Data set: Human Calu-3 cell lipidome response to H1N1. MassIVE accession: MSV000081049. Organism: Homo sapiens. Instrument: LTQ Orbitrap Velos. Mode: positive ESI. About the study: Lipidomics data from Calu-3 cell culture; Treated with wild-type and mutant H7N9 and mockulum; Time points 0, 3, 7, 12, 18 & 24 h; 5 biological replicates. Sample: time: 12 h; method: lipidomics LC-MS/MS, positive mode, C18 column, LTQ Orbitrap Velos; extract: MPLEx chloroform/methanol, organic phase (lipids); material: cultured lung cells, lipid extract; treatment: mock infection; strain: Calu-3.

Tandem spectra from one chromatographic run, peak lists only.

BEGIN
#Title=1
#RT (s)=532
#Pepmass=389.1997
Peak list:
(175.015 3)
(233.083 2)
(277.074 4)
(331.130 3)
(332.133 30)
(333.136 100)
(389.199 28)
END

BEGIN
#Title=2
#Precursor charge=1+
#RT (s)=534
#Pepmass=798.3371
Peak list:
(207.973 6)
(368.118 6)
(386.424 5)
(409.454 9)
(410.651 7)
(411.320 4)
(412.314 4)
(529.141 5)
(589.636 4)
(590.520 8)
(591.648 100)
(610.610 4)
(613.594 8)
(636.389 4)
(642.927 5)
(644.294 4)
(659.767 4)
(667.928 4)
(677.029 5)
(682.359 4)
(696.993 5)
(700.583 5)
(708.098 8)
(711.538 31)
(713.137 5)
(737.067 20)
(742.512 7)
(754.503 13)
(755.854 10)
(760.641 5)
(762.112 6)
(766.177 6)
(780.176 30)
(781.319 48)
(784.786 6)
(789.499 19)
END

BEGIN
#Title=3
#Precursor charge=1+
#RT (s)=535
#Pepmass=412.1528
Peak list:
(105.034 5)
(114.091 9)
(128.955 3)
(149.848 2)
(209.096 48)
(214.023 2)
(302.814 2)
(327.078 4)
(328.081 11)
(351.135 100)
(354.112 2)
(386.885 3)
(395.066 4)
END

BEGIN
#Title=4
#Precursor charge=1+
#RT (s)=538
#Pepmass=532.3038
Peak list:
(128.162 6)
(146.079 14)
(248.189 2)
(274.342 3)
(386.974 4)
(403.255 4)
(412.117 3)
(423.037 4)
(430.132 2)
(432.144 2)
(447.173 6)
(452.104 2)
(471.052 5)
(471.990 12)
(474.102 5)
(475.183 3)
(476.233 5)
(477.129 3)
(489.123 4)
(496.059 4)
(497.459 4)
(500.260 2)
(502.172 5)
(503.263 3)
(514.282 48)
(515.356 100)
(516.542 4)
(523.559 6)
END

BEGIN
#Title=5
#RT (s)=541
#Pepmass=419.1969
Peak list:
(127.066 58)
(149.004 12)
(167.062 3)
(253.133 3)
(265.244 3)
(273.860 5)
(275.026 100)
(293.125 53)
(297.135 5)
(321.092 3)
(333.948 2)
(345.113 5)
(359.231 4)
(361.100 6)
(362.295 2)
(363.036 3)
(375.062 7)
(376.039 5)
(377.066 2)
(378.187 2)
(401.166 35)
(402.105 11)
(403.002 6)
END

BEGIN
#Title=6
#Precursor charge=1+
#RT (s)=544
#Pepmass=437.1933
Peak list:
(210.163 17)
(210.970 10)
(213.009 5)
(227.169 6)
(228.222 5)
(240.277 3)
(267.037 3)
(287.007 4)
(303.157 11)
(311.202 2)
(317.267 3)
(322.898 58)
(324.981 100)
(326.955 4)
(345.154 4)
(352.062 2)
(367.174 3)
(371.396 3)
(377.161 12)
(379.055 10)
(381.072 4)
(395.958 4)
(401.163 5)
(405.374 4)
(419.241 33)
(419.866 3)
END

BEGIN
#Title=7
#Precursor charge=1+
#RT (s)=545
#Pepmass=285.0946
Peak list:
(121.103 7)
(139.088 10)
(171.007 3)
(171.814 5)
(174.940 6)
(179.131 4)
(183.173 9)
(187.107 8)
(197.099 10)
(202.913 9)
(207.136 9)
(211.165 31)
(221.238 5)
(223.052 14)
(225.193 34)
(226.289 5)
(229.047 24)
(239.109 33)
(240.942 100)
(243.146 40)
(248.272 3)
(252.251 6)
(253.112 22)
(257.293 19)
(266.078 6)
(267.225 79)
(268.290 17)
(269.065 10)
END

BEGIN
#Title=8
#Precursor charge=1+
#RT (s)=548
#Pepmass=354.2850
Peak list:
(103.066 100)
(175.067 89)
(337.252 49)
END

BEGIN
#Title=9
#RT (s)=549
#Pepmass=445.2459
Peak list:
(213.105 2)
(219.129 3)
(239.127 4)
(247.066 5)
(248.074 6)
(253.296 3)
(261.246 3)
(262.089 12)
(279.174 4)
(307.025 2)
(309.287 7)
(339.293 2)
(341.094 3)
(352.118 4)
(359.301 6)
(360.007 5)
(361.129 3)
(362.337 4)
(371.406 7)
(382.001 4)
(384.246 10)
(385.081 10)
(385.961 8)
(387.120 4)
(389.209 4)
(396.324 2)
(399.332 5)
(401.018 5)
(403.244 3)
(409.323 4)
(427.296 41)
(428.293 13)
(429.190 100)
(429.812 4)
(435.730 6)
(436.806 8)
END

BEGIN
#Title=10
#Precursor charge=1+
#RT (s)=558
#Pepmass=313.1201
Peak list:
(83.067 32)
(149.010 4)
(175.013 19)
(183.121 7)
(193.101 8)
(201.080 3)
(204.995 15)
(227.079 9)
(228.228 3)
(231.125 4)
(235.179 3)
(239.120 7)
(243.018 3)
(253.074 9)
(255.271 2)
(257.009 100)
(257.833 2)
(267.224 5)
(271.216 8)
(285.163 3)
(295.240 17)
END

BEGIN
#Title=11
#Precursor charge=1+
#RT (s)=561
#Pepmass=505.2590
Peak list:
(108.044 50)
(131.018 4)
(218.897 4)
(247.283 4)
(277.181 3)
(353.186 8)
(366.981 4)
(412.039 6)
(427.010 4)
(430.710 4)
(447.205 100)
(484.938 4)
(497.962 4)
END

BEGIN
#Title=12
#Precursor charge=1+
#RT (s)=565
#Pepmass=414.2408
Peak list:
(313.093 4)
(337.166 3)
(356.253 2)
(369.170 100)
(370.115 3)
(396.082 8)
(397.188 4)
END

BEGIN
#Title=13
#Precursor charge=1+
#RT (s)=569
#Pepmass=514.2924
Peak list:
(128.131 13)
(146.136 31)
(347.245 2)
(352.953 3)
(357.095 2)
(371.268 4)
(399.173 3)
(415.263 5)
(417.370 2)
(426.132 2)
(429.140 6)
(432.949 3)
(451.212 4)
(453.245 3)
(454.250 6)
(455.174 5)
(457.018 5)
(470.107 6)
(471.122 3)
(471.939 2)
(472.953 3)
(478.721 4)
(479.416 4)
(482.385 2)
(496.296 32)
(497.256 100)
(498.105 4)
(505.958 9)
END

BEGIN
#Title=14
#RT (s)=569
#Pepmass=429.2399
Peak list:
(98.984 100)
(149.045 4)
(208.953 54)
(215.127 4)
(318.922 8)
(341.016 7)
(359.028 11)
(361.961 3)
(370.963 5)
(371.161 2)
(371.956 3)
END

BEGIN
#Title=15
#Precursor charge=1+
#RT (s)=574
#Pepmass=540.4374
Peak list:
(201.054 6)
(210.149 5)
(227.190 2)
(239.300 4)
(241.166 3)
(260.191 6)
(277.245 11)
(283.077 4)
(295.257 7)
(296.156 4)
(313.219 56)
(331.248 100)
(332.223 5)
(341.156 2)
(402.402 4)
(419.334 35)
(420.459 7)
(436.239 2)
(437.427 10)
(455.036 3)
(456.055 4)
(467.494 2)
(480.161 3)
(481.179 3)
(482.348 4)
(496.202 3)
(497.165 3)
(505.553 2)
(507.232 5)
(522.319 17)
(523.367 51)
(524.163 2)
(531.737 7)
(540.434 44)
END

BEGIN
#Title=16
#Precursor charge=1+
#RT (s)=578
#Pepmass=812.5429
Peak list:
(207.997 96)
(341.238 2)
(383.285 4)
(454.274 7)
(465.379 4)
(516.252 3)
(528.357 3)
(531.226 3)
(539.048 3)
(559.334 2)
(569.527 9)
(605.618 100)
(606.722 5)
(627.590 74)
(644.457 5)
(645.681 13)
(664.159 3)
(697.571 4)
(709.506 3)
(712.902 4)
(714.706 54)
(725.521 88)
(726.292 8)
(727.251 11)
(737.262 2)
(748.552 2)
(750.276 7)
(752.438 9)
(754.151 4)
(770.208 5)
(776.047 4)
(780.878 6)
(793.589 3)
(794.544 7)
(795.384 4)
(812.551 20)
END

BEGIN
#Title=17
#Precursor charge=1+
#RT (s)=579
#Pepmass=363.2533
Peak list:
(148.973 16)
(177.066 7)
(195.100 15)
(199.235 3)
(241.136 18)
(247.050 100)
(257.312 3)
(265.080 24)
(271.167 2)
(301.316 3)
(302.978 9)
(317.299 38)
(319.060 3)
(321.214 4)
(331.205 4)
(335.252 2)
(345.211 38)
(346.213 4)
END

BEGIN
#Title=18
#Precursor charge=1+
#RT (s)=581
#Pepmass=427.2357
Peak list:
(129.011 11)
(141.106 3)
(269.170 100)
(287.215 30)
(409.324 10)
(410.279 8)
(427.241 5)
END

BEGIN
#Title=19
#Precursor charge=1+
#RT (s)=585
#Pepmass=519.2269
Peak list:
(232.978 5)
(369.239 4)
(451.133 100)
(458.723 3)
(463.127 51)
(501.328 7)
END

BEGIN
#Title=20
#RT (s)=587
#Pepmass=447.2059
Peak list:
(141.110 6)
(289.229 6)
(297.112 3)
(307.150 3)
(335.100 3)
(353.160 62)
(391.129 100)
(429.112 4)
(431.220 3)
END

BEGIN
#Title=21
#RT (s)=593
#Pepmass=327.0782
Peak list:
(105.089 24)
(161.154 5)
(173.105 5)
(174.894 10)
(180.998 6)
(183.033 13)
(205.092 10)
(207.041 84)
(215.238 5)
(223.049 39)
(225.127 10)
(235.257 6)
(249.112 18)
(250.983 100)
(253.239 14)
(266.995 14)
(281.085 7)
(299.181 10)
(308.293 6)
(309.252 61)
(310.163 13)
END

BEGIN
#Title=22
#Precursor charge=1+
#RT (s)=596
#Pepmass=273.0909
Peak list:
(123.118 2)
(137.113 4)
(153.047 6)
(171.023 2)
(176.032 4)
(176.977 5)
(186.201 4)
(187.225 5)
(191.079 7)
(195.095 10)
(201.054 4)
(205.218 4)
(207.061 3)
(212.224 12)
(213.021 8)
(215.134 6)
(217.178 22)
(221.785 3)
(241.143 7)
(245.185 34)
(249.192 3)
(255.129 100)
(256.145 10)
END

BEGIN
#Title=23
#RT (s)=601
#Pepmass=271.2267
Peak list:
(125.030 4)
(126.935 3)
(135.111 3)
(143.168 5)
(155.062 7)
(159.145 5)
(163.195 10)
(165.052 4)
(169.170 4)
(175.130 3)
(179.213 2)
(184.786 3)
(186.957 2)
(189.112 6)
(193.130 4)
(197.241 5)
(199.193 7)
(209.021 3)
(211.098 16)
(213.190 22)
(215.200 12)
(225.196 14)
(225.882 7)
(227.090 10)
(229.254 5)
(235.278 18)
(238.206 3)
(239.116 5)
(240.259 9)
(243.211 15)
(253.250 100)
END

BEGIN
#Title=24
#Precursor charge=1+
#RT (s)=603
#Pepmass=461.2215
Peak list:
(109.042 2)
(165.031 11)
(241.062 3)
(297.125 6)
(353.188 55)
(405.158 19)
(461.222 100)
END

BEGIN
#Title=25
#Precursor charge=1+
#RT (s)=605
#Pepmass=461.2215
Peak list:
(297.084 3)
(353.168 90)
(405.147 100)
(406.178 4)
(443.336 6)
END

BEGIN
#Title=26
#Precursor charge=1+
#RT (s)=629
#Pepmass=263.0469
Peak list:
(105.122 15)
(107.109 3)
(135.159 3)
(137.064 8)
(147.085 5)
(149.089 8)
(151.062 3)
(165.119 5)
(167.163 6)
(173.179 6)
(179.172 6)
(189.234 5)
(195.204 3)
(197.185 4)
(202.960 14)
(205.149 6)
(221.198 5)
(226.948 3)
(235.202 6)
(244.178 4)
(245.230 100)
END

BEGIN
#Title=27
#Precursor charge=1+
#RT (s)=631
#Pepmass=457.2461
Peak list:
(123.088 1)
(251.003 4)
(251.879 1)
(253.112 3)
(257.125 2)
(271.194 2)
(275.049 3)
(289.071 2)
(335.305 1)
(339.173 4)
(340.382 2)
(343.276 6)
(347.038 5)
(351.067 2)
(353.983 1)
(355.101 3)
(357.065 7)
(369.203 5)
(369.994 2)
(372.085 5)
(373.170 12)
(384.939 2)
(397.658 3)
(399.314 9)
(400.196 2)
(411.247 4)
(413.085 2)
(414.271 7)
(416.449 4)
(421.348 1)
(422.343 1)
(425.757 2)
(428.386 5)
(439.222 34)
(440.285 4)
(457.243 100)
END

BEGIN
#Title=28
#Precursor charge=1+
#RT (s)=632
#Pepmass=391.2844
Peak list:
(113.092 39)
(148.973 73)
(167.057 27)
(252.179 3)
(261.147 20)
(265.066 3)
(270.127 3)
(278.216 3)
(279.126 100)
(291.226 3)
(305.757 3)
(313.181 4)
(331.360 5)
(332.935 2)
(342.997 3)
(345.860 5)
(346.881 2)
(349.199 5)
(355.155 4)
(358.977 6)
(373.225 25)
(374.084 4)
END

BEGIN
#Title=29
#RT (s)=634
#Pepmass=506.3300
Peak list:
(98.944 4)
(107.989 5)
(108.044 18)
(119.858 5)
(151.160 6)
(159.012 6)
(232.277 6)
(249.122 7)
(254.128 5)
(333.891 5)
(376.175 64)
(377.177 100)
(408.095 6)
(431.229 6)
(432.236 14)
(433.240 54)
(461.223 27)
(489.303 12)
END

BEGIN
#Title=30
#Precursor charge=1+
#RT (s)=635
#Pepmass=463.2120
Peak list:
(94.121 17)
(128.953 90)
(165.031 23)
(172.915 17)
(195.178 18)
(233.797 21)
(250.154 16)
(353.186 25)
(354.193 45)
(355.193 100)
(407.100 38)
(407.168 47)
END

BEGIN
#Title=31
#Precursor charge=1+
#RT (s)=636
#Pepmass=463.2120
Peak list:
(128.901 6)
(205.139 8)
(233.044 4)
(281.289 8)
(283.321 6)
(289.037 5)
(297.137 5)
(307.035 7)
(315.344 6)
(339.199 15)
(343.150 19)
(353.096 5)
(354.204 17)
(355.149 6)
(359.400 5)
(360.816 9)
(363.287 8)
(365.887 7)
(375.183 10)
(387.033 5)
(388.066 7)
(400.287 14)
(401.874 4)
(403.114 11)
(405.279 6)
(406.217 38)
(407.183 66)
(417.358 10)
(420.379 13)
(422.217 5)
(427.201 14)
(430.680 7)
(443.202 12)
(445.108 93)
(446.188 100)
(446.807 4)
END

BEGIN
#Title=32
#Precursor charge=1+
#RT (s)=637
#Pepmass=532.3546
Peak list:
(319.110 4)
(375.172 100)
(431.234 82)
(487.296 31)
(532.352 6)
END

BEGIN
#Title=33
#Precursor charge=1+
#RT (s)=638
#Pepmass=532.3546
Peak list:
(431.256 20)
(487.307 100)
(515.439 2)
END

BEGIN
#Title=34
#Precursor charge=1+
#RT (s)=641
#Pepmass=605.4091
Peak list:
(265.211 10)
(509.420 8)
(531.517 3)
(545.303 5)
(546.335 20)
(547.379 100)
(549.371 7)
(550.209 2)
(561.280 2)
(562.344 4)
(570.191 3)
(575.432 2)
(587.340 10)
(588.419 2)
(596.658 3)
END

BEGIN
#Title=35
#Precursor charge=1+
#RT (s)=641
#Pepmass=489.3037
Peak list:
(99.080 2)
(149.023 2)
(263.045 5)
(264.050 7)
(265.050 6)
(319.109 16)
(320.112 38)
(321.115 42)
(375.172 10)
(376.175 59)
(377.178 100)
(433.242 3)
END

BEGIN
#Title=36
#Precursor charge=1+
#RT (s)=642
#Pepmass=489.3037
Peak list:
(376.175 6)
(377.157 10)
(432.277 28)
(433.214 100)
END

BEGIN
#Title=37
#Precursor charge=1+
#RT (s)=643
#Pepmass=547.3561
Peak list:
(165.030 3)
(309.096 4)
(341.132 4)
(362.323 4)
(371.279 4)
(443.221 3)
(449.167 7)
(469.555 3)
(485.011 2)
(487.267 100)
(491.286 23)
(501.163 3)
(503.321 3)
(511.086 3)
(515.299 56)
(519.533 6)
(524.938 4)
(529.340 26)
(530.464 12)
(531.409 4)
(538.379 6)
END

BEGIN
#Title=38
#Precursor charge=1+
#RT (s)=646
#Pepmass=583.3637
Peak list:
(146.906 2)
(162.013 4)
(269.090 2)
(319.198 2)
(339.066 3)
(340.013 2)
(341.246 6)
(352.103 2)
(353.103 3)
(377.102 3)
(395.252 6)
(397.197 2)
(405.224 3)
(411.366 3)
(415.383 2)
(425.443 2)
(436.534 6)
(443.249 3)
(465.187 2)
(467.191 8)
(477.744 6)
(481.339 5)
(482.258 5)
(487.324 3)
(500.329 5)
(523.098 12)
(524.172 7)
(525.332 100)
(527.307 11)
(553.810 5)
(565.200 19)
(566.364 20)
(573.992 6)
(574.984 5)
END

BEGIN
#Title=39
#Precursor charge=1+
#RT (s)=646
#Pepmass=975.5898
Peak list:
(319.109 12)
(320.112 9)
(321.114 4)
(375.171 99)
(376.175 100)
(377.178 38)
(431.233 33)
(432.237 45)
(433.241 18)
(487.297 3)
(488.300 7)
(489.299 3)
END

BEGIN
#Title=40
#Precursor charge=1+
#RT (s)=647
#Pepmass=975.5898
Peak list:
(262.900 7)
(264.009 3)
(319.090 10)
(320.062 8)
(321.143 2)
(375.153 54)
(376.127 55)
(377.130 20)
(431.238 36)
(432.212 47)
(433.188 23)
(487.277 62)
(488.295 100)
(489.296 63)
(958.429 2)
END
